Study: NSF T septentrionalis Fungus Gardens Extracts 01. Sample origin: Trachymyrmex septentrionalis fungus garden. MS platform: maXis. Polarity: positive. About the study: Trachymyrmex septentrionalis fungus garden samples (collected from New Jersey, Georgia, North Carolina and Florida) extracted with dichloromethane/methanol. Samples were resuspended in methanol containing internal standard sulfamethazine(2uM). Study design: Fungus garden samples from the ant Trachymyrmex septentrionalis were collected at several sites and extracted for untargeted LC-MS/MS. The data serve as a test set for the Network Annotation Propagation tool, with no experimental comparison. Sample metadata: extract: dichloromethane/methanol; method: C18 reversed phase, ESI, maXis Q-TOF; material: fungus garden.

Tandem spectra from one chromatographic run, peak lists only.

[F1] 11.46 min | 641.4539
641.4528	100
233.0729	54
235.0937	21
217.1586	15
281.2817	12
213.1158	11
243.2026	10
280.2648	9
223.0597	9
231.2097	8

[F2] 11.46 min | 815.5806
705.4969	100
579.3653	41
812.6042	32
706.5085	25
813.6496	20
785.5236	17
490.0493	15
282.2801	14
391.2492	13
489.3430	13

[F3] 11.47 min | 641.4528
233.0750	100
641.4524	57
639.5434	10
311.2975	9
638.4816	8
236.0957	8
386.3351	7
235.1000	7
639.4076	7
389.2384	7

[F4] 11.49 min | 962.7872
311.2976	100
309.2763	99
261.1298	46
312.3076	30
310.2786	28
959.6562	24
960.6607	21
283.2654	17
344.1560	16
959.7208	15

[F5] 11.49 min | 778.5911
775.5920	100
184.0757	43
705.5172	38
759.6049	38
776.5888	37
605.3686	36
719.5004	31
760.5975	28
289.1749	24
283.1896	22

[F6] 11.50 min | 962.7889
311.2938	100
309.2786	69
312.2964	17
962.7833	10
959.6812	9
283.2630	7
960.6793	7
612.9309	6
260.1488	5
363.3082	5

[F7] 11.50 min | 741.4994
741.4955	100
739.5728	9
703.5605	8
739.4803	7
218.0981	7
482.3797	7
287.2171	6
576.4980	6
193.1197	6
391.2980	6

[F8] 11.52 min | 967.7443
967.7371	100
309.2827	22
310.2841	17
261.1298	14
262.1770	13
963.8000	11
312.2977	10
311.2956	8
889.6776	8
239.1505	7

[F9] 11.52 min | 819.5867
705.4998	100
706.4962	41
817.5872	39
579.3550	33
407.3458	12
438.2786	12
189.1248	11
652.4529	11
580.3710	10
723.5949	10

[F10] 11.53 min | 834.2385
355.0673	100
705.5001	70
299.0601	58
356.0704	57
239.0909	50
221.0816	36
357.0693	27
706.4987	27
360.0326	25
489.0593	23

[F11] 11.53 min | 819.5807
705.5026	100
706.5095	52
579.3621	30
817.5797	21
453.2245	21
760.5920	13
359.3908	12
765.1886	11
259.1750	10
759.6100	10

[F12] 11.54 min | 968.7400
968.7440	100
312.3028	19
965.7397	17
321.1899	17
441.6602	14
598.4481	13
415.2545	12
930.5018	11
966.7335	11
966.7881	11

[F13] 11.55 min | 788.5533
727.4828	100
728.4848	48
705.5005	29
785.5880	26
729.5001	20
706.5028	20
730.5513	18
177.1297	16
785.5236	16
367.2467	12

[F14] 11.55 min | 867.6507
865.6307	100
533.2540	68
163.1075	67
728.4610	63
729.4911	62
727.4963	58
285.0981	48
587.2242	47
865.5179	46
864.6441	46

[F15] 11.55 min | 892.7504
311.2932	100
283.2649	57
312.2984	39
284.2695	31
278.1519	12
271.1456	9
330.1128	9
186.0724	8
355.3303	8
787.6740	8

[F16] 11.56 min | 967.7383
967.7359	100
311.2924	32
309.2834	25
312.3021	24
965.6876	23
262.1744	15
261.1300	13
310.2812	13
260.1164	12
393.1676	11

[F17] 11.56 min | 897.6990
897.7004	100
311.2930	48
895.6581	15
727.4739	14
895.7437	13
667.5064	12
728.2062	11
611.5113	11
423.3873	10
283.2733	9

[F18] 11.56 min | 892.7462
283.2618	100
311.2971	94
312.3038	29
284.2638	24
588.4110	12
355.3268	11
719.5143	11
890.6992	11
192.1284	10
184.0938	9

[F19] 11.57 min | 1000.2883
355.0680	100
429.0880	36
371.1015	35
299.0595	33
359.0304	19
223.0624	17
356.0685	17
430.0917	15
357.0680	15
445.1237	15

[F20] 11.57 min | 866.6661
866.6738	100
720.5267	11
719.5306	5
311.0755	5
588.2255	5
273.1150	5
727.4842	5
225.2017	5
226.1547	5
371.1070	4

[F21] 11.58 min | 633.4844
633.4787	100
631.4716	40
195.0973	23
283.2734	12
301.0711	11
575.4440	10
630.5915	9
227.1869	9
173.1382	8
530.3879	8

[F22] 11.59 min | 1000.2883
299.0637	100
355.0683	85
429.0831	69
359.0292	48
371.1002	39
281.0516	35
356.0685	21
297.0839	20
373.0775	20
285.0138	19

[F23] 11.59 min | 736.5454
719.5094	100
734.5871	55
733.5739	52
423.3635	44
593.3903	39
720.5353	20
720.5010	16
594.3751	15
421.3588	14
717.5335	13

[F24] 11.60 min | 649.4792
649.4765	100
211.0935	99
212.0970	10
647.4570	6

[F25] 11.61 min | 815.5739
705.5009	100
579.3571	61
706.5050	42
313.0827	27
783.5478	21
297.2570	20
369.1472	20
275.2447	19
573.4672	18
370.1529	17

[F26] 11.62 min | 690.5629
423.3639	100
649.4754	73
424.3640	49
653.4567	41
253.1387	37
211.0918	28
425.3777	28
437.3410	27
406.3516	25
405.3437	23

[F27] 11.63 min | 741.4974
741.4998	100
599.5023	6
423.3562	6
739.4803	4
319.2292	3
720.5209	3
241.1913	3
280.2525	2
423.4031	2
233.1443	2

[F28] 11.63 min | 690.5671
423.3661	100
424.3664	86
217.1634	50
405.3574	41
687.5740	34
217.1933	29
198.1408	26
283.1190	23
255.2073	22
285.2263	22

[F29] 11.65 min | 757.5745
757.5746	100
333.2032	11
755.5681	10
335.2163	10
259.2423	5
349.2379	5
753.5880	5
754.5307	4
375.3038	4
184.0771	4

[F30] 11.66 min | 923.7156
922.0115	100
923.7134	32
217.1032	10
309.2777	5
919.6519	4
311.2905	4

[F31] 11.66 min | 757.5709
757.5760	100
335.2195	15
336.2194	6
333.1979	6
257.1458	6
399.3653	6
689.5507	5
346.1735	5
691.4247	5
755.6425	5

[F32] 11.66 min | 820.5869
705.4958	100
818.6459	68
579.3624	63
706.4938	31
453.2234	30
817.6031	28
495.4363	27
818.5831	25
762.5872	23
738.5485	20

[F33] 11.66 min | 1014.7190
1014.7145	100
1012.7031	22
955.6914	12
1011.7218	12
233.1735	10
192.1817	9
217.1095	9
293.1730	8
835.5654	8
1010.7336	8

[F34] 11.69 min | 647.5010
647.5040	100
209.1184	62
644.4378	30
211.0891	25
605.4488	24
645.5131	23
578.4961	22
408.3724	19
412.3598	18
230.1208	18

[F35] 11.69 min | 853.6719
853.6617	100
807.9977	35
809.0061	26
727.4886	17
283.2628	15
851.6810	14
539.4423	12
391.2447	11
467.3368	11
443.3053	10

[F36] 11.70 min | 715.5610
713.5432	100
715.5676	88
593.3790	60
293.2066	42
292.1893	41
467.2365	35
313.2874	34
233.1664	32
439.3279	29
283.2076	27

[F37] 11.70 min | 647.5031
209.1143	100
647.5027	59
644.6134	11
645.5167	10
363.3369	8
244.2236	7
626.4314	7
407.3638	7
179.0705	7
212.0959	7

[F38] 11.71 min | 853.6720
853.6701	100
797.6458	9
355.0728	9
849.6370	8
851.5385	8
278.0595	7
283.2644	7
716.6646	7
723.5725	6
190.1379	6

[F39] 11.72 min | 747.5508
745.5444	100
705.5067	100
579.3597	56
747.5472	35
743.5068	34
744.5042	33
489.2981	24
706.5029	24
453.2177	21
305.0952	16

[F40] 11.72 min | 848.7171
311.2959	100
283.2643	96
807.9973	46
705.5005	39
706.5137	28
719.5161	21
720.5148	21
284.2641	17
809.0305	17
430.1080	16

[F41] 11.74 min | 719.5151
705.4990	100
579.3588	70
453.2203	32
706.5078	30
580.3623	19
719.5223	17
593.3773	9
327.0824	7
454.2180	6
328.0780	5

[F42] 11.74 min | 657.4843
657.4847	100
249.1094	74
211.1006	7
589.4798	5
238.2270	4
252.1163	4
619.4733	4
263.2543	4
191.1785	4
250.1189	4

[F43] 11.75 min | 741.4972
741.4957	100
720.5197	4
721.5284	4
739.4913	3
594.3736	2
489.2950	1
323.2153	1
233.1577	1
595.3837	1
722.5249	1

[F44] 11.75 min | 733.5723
733.5712	100
719.5153	89
731.5553	58
593.3690	34
720.5219	25
445.3420	23
579.3574	22
729.4891	17
645.4811	16
293.2095	13

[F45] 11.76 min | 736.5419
719.5150	100
720.5169	57
593.3722	34
579.3613	31
733.5722	25
734.5784	23
453.2188	14
467.2372	11
594.3786	10
580.3666	9

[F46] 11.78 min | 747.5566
747.5556	100
745.5712	60
705.5065	53
579.3609	27
743.5078	25
676.5843	19
580.3593	19
489.2965	17
744.5350	16
307.1878	11

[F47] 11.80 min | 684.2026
359.0285	100
341.0182	48
355.0694	40
429.0901	27
360.0297	26
239.0952	23
361.0288	16
299.0637	16
225.0443	16
342.0201	13

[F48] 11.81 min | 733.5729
719.5189	100
733.5801	41
593.3828	30
731.5503	21
720.5179	15
579.3553	12
730.5463	12
453.2156	10
729.4850	9
594.3773	8

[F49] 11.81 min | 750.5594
706.5054	100
705.4990	93
747.5515	63
579.3539	55
748.5902	47
748.5607	37
453.2237	24
731.5762	22
733.5682	22
580.3672	19

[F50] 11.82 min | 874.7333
311.2955	100
309.2798	89
310.2819	19
312.3007	11
593.2797	7
871.5524	6
872.6015	6
871.6149	6
705.4853	5
313.3039	4

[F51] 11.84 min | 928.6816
928.6826	100
926.6714	23
925.7016	17
380.1740	13
208.1470	13
926.7585	10
866.6545	9
384.3398	7
395.2383	7
924.7227	7

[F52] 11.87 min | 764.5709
762.5966	100
705.4981	91
719.5189	72
720.5108	56
761.5931	48
650.4568	44
579.3624	39
453.2264	34
706.5060	28
593.3753	25

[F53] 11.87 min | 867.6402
867.6381	100
721.5457	10
741.5042	8
865.6070	6
720.5110	6
427.1433	6
727.4929	6
734.5694	6
309.2866	6
742.5195	5

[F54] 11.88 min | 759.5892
759.5878	100
757.5772	58
351.2158	21
184.0734	19
719.5388	16
337.2416	14
756.5582	14
247.1749	12
461.3389	10
698.6028	10

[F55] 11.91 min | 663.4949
225.1096	100
663.4943	89
226.1151	11
661.4888	6
253.1026	6
660.5004	5
255.1248	4

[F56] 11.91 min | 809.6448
809.6516	100
742.4985	19
311.2983	14
741.4961	14
806.6036	10
743.5065	10
807.6425	9
721.5457	9
778.5987	8
742.5604	8

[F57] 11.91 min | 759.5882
759.5895	100
757.5624	28
719.5141	18
720.5470	18
756.5799	14
599.5020	14
349.1935	11
350.1951	10
756.9965	10
757.5091	10

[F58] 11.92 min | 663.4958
663.4958	100
225.1091	93
226.1131	9
661.4747	5

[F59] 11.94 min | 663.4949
663.4954	100
225.1099	88
226.1136	8

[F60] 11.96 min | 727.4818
727.4788	100
233.1503	7
707.5136	4
405.3550	4
663.4980	4
725.5576	4
285.2244	4
207.0964	4
406.3555	4
255.1482	4

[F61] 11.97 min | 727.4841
727.4838	100
233.1519	12
725.5942	10
423.3573	6
271.2484	4
706.5001	4
663.4973	4
436.3258	4
725.5149	4
217.1650	4

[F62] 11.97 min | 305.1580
305.1555	100
240.8723	17
278.1309	17
229.1203	13
191.1069	12
303.1376	10
253.1522	7

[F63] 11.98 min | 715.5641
715.5630	100
293.2095	24
294.2111	4
445.3453	2
579.3612	2
593.3756	1
453.2226	1

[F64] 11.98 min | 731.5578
731.5579	100
728.4863	70
729.5517	30
729.4838	24
293.2095	20
719.5121	20
715.5701	19
257.1508	16
727.4811	16
475.3227	12

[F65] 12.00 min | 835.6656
835.6643	100
719.5175	10
833.6091	10
720.5088	9
749.4974	7
312.2997	6
423.3695	5
309.2786	5
833.6630	5
310.2778	5

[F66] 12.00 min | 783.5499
715.5613	100
716.5657	44
741.5013	33
742.4940	15
783.5427	12
717.5736	11
293.2105	9
743.5129	9
720.5184	8
184.0731	8

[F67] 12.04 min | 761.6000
761.5901	100
759.5816	87
719.5195	64
720.5183	28
593.3880	25
579.3561	25
621.4855	22
423.3582	20
323.2183	20
599.5015	19

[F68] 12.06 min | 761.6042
761.6000	100
759.5928	88
719.5124	42
719.5650	27
622.4942	23
758.5724	21
195.0058	20
720.5188	18
594.3840	17
717.5582	17

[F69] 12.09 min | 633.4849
633.4835	100
225.1093	76
226.1098	8
630.5869	5
587.5358	4
631.5331	3
180.1762	3

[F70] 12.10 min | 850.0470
807.9965	100
808.9962	13
784.5061	8
847.6182	8
717.5798	8
719.5087	7
575.5094	7
847.4785	7
705.5071	6
582.4328	6

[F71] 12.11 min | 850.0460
808.0020	100
809.0031	17
780.4814	15
784.4883	13
779.4719	13
847.6144	9
791.4863	9
847.0632	8
583.2554	8
846.6422	8

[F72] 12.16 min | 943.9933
682.6316	100
683.6498	59
226.9492	49
944.0037	26
541.2462	25
665.6245	22
575.5217	20
396.8685	19
430.2286	18
286.9937	18

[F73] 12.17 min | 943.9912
682.6322	100
943.9985	53
683.6677	37
683.6291	29
664.6342	26
665.6315	24
684.6413	21
646.6312	19
575.5148	17
684.2023	16

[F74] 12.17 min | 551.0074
453.9639	100
359.9686	90
160.0382	77
408.9883	76
406.9638	73
425.9806	73
479.4550	71
471.9888	70
423.4539	69
388.8705	67

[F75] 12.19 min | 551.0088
545.9530	100
471.9782	92
424.4521	81
368.4413	69
454.9569	61
453.9564	59
385.4645	56
443.9799	53
422.4679	48
260.0222	47

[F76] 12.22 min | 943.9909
943.9948	100
682.6324	33
683.6341	24
664.6187	15
563.5114	11
673.6267	9
265.2604	9
684.6802	8
595.1711	8
362.9343	8

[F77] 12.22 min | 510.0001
386.4746	100
451.4980	73
443.1784	56
330.7589	52
442.4819	49
427.3358	47
274.9732	41
395.4799	40
443.7635	38
214.9090	38

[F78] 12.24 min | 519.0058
424.4741	100
395.4877	71
442.4847	65
451.4874	59
325.2724	41
368.9806	36
453.9527	34
378.8869	33
358.9748	31
378.0019	31

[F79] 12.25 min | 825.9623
825.9703	100
214.9211	23
822.0091	12
719.6140	10
581.1993	10
670.3304	9
555.6593	9
575.1464	9
662.5552	9
707.3605	9

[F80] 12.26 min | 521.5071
451.4927	100
424.4742	82
395.4803	62
395.9860	62
312.9584	58
433.4736	55
442.4720	47
423.4712	39
427.1930	39
300.0563	35

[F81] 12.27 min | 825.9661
825.9625	100
822.0071	10
336.8942	9
643.4199	9
698.0344	8
789.9904	8
214.9222	7
551.0235	7
693.9885	7
392.0214	7

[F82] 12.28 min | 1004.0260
943.9826	100
921.9885	23
945.0153	22
216.9108	17
783.6498	16
511.8350	15
902.0117	15
947.0539	14
970.3392	14
852.0265	14

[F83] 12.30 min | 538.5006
424.4706	100
507.5049	71
432.1089	57
433.4780	51
312.7932	43
320.8429	43
416.7581	40
386.4709	38
453.1615	36
476.3894	36

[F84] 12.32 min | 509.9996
386.4772	100
424.4702	99
341.2417	38
442.4813	37
481.4839	34
433.4824	33
396.7829	32
321.9811	26
349.8282	26
373.9596	26

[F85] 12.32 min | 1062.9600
1039.9427	100
1021.9357	52
995.9524	21
977.9532	21
1005.9620	20
1040.9641	19
1022.9445	17
491.2377	15
360.8418	14
562.1201	14

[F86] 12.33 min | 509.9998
424.4762	100
442.4854	40
451.4959	33
284.9726	24
340.0049	24
404.4856	23
459.7498	23
368.9649	22
395.4719	22
308.8802	21

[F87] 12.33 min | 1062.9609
1039.9445	100
1021.9371	82
977.9472	54
1040.9399	42
1057.9596	35
978.9443	26
888.0104	25
921.9998	25
850.0372	23
1022.9666	21

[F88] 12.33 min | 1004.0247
943.9895	100
371.7739	17
813.4191	14
923.0009	14
262.9358	13
439.8978	12
448.7830	12
464.7328	11
420.0884	11
945.0087	11

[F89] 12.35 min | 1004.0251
943.9885	100
922.0154	28
944.9933	21
949.1368	15
782.7180	12
229.1249	11
754.5441	11
1001.9171	11
766.1775	10
703.0137	10

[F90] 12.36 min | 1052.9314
1029.9164	100
1011.9028	61
1031.9220	56
922.0131	35
1049.9559	29
1012.9236	27
729.2283	25
1047.9529	21
1013.9180	20
1031.2635	19

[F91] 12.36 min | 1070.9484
1011.9012	100
1029.9254	71
1047.9276	59
1031.9108	45
1030.9333	39
1049.9263	38
521.8561	27
1013.9296	24
1050.8480	24
922.9200	24

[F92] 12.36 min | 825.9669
825.9690	100
643.6729	9
186.9133	8
382.8212	7
822.0206	6
248.9016	6
326.2075	6
315.1602	5
484.7253	5
577.3084	5

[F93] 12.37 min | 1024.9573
1001.9421	100
983.9246	39
1003.9369	29
1005.9573	26
1002.9410	23
922.0222	23
985.9407	21
1024.9556	20
1011.9039	20
1011.9345	19

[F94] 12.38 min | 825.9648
825.9704	100
822.0125	18
661.6188	9
288.8932	9
576.0523	9
504.7123	7
571.2109	6
505.2025	6
709.5084	6
681.9764	6

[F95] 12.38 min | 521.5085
395.4820	100
424.4713	48
424.9649	28
498.5072	28
480.4763	27
433.4861	25
451.4904	24
433.9900	19
481.2212	17
368.9569	17

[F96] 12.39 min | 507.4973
395.4861	100
433.4786	37
442.9849	33
404.9824	30
386.4744	30
433.9812	30
434.9398	30
442.4779	25
376.7886	24
389.0509	24

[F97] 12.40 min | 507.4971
386.4773	100
442.4825	90
395.4790	67
433.4799	26
214.9537	25
446.2686	25
373.7383	22
448.9089	22
377.9694	22
258.8181	21

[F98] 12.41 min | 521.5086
442.4875	100
424.4787	79
395.4827	76
451.4897	52
480.4807	49
368.9703	32
433.9409	26
453.9465	26
498.4950	24
214.9117	23

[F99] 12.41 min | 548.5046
545.9561	100
385.4647	66
422.2396	64
413.2651	52
453.9488	48
442.0067	46
505.8737	43
462.9815	42
473.9530	40
458.2142	40

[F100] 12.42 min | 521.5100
424.4774	100
395.4814	36
451.4966	27
396.4857	23
442.5070	19
433.4820	16
442.4879	14
395.9903	11
424.9781	11
442.9944	11

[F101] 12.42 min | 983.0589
922.0223	100
922.9938	24
347.9336	20
230.8827	17
833.3400	17
789.9902	17
949.9749	16
498.4975	16
790.9811	14
858.7974	14

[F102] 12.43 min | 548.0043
431.4973	100
385.4673	90
393.8559	89
358.8670	82
166.9408	81
421.7706	70
334.3469	68
479.4723	67
397.9698	64
453.9411	61

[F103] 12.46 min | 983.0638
922.0186	100
698.7102	11
943.9606	9
737.3137	9
299.0585	8
708.1743	8
944.3281	8
262.9250	8
791.4996	8
883.4793	8

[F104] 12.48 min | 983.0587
922.0128	100
923.0319	17
789.9891	16
225.0437	12
430.7878	11
943.9926	9
349.9371	9
555.7162	9
824.2950	9
399.8889	8

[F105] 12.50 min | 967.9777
922.0168	100
923.0079	27
949.0141	17
783.2512	14
950.4508	13
857.6432	13
949.4579	12
945.7943	11
360.9755	10
923.0848	10

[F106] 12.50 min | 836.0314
807.9990	100
836.0402	79
809.0308	20
808.9851	13
669.5238	12
572.7750	12
320.8813	11
590.7275	11
320.9333	11
384.8346	10

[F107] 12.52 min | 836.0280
808.0015	100
836.0251	66
809.0047	12
653.5850	9
648.1057	9
440.0194	8
676.4809	8
733.9302	7
469.9074	7
452.9426	7

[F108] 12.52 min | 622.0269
622.0331	100
427.8544	14
396.8424	12
424.9168	12
501.7852	12
422.8202	11
370.9494	11
497.1551	11
425.8034	11
395.9048	10

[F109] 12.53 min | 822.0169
822.0188	100
548.8725	30
597.4329	21
221.9716	20
615.6207	20
453.7107	18
690.0006	18
612.8290	17
589.1352	17
547.0054	16

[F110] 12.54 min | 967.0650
922.0085	100
923.0118	34
846.5678	17
437.9852	16
669.6247	16
789.9744	16
949.9327	16
950.4754	13
389.8897	11
809.9709	11

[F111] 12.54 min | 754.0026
711.9552	100
713.9656	33
603.7878	18
540.0065	17
607.4173	14
518.8888	12
485.8438	12
599.9399	12
559.9301	11
598.4136	11

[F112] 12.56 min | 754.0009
711.9545	100
713.9552	26
712.9712	16
713.0345	9
582.9154	9
610.6739	9
515.8444	9
608.4666	8
507.2557	8
432.8722	7

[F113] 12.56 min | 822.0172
822.0125	100
500.7995	15
544.4122	15
623.6594	15
503.0060	13
644.6774	11
569.0648	11
639.9670	10
581.9489	10
229.9872	10

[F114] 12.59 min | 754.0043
711.9584	100
713.9529	41
498.7125	12
470.0018	9
708.0068	9
571.8336	9
582.7710	8
635.8667	8
250.9276	8
712.2183	8

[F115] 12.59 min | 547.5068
470.9951	100
545.9823	86
496.4748	72
341.9538	71
430.8538	68
450.8159	66
489.4741	65
354.2658	63
485.2362	60
512.7438	59

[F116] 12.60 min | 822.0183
822.0162	100
581.9348	13
651.7631	13
763.5055	11
525.7131	10
664.4782	10
689.9901	10
758.9509	10
690.9049	9
613.7481	8

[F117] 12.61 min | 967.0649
922.0157	100
923.0159	40
789.9685	13
923.9815	11
503.3395	11
951.4792	11
881.4532	10
558.9391	10
434.0504	10
949.9522	10

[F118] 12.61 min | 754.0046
711.9528	100
643.3067	14
713.9749	13
379.0137	13
577.1943	13
407.9924	11
708.9866	11
251.8394	11
713.0031	10
177.9238	10
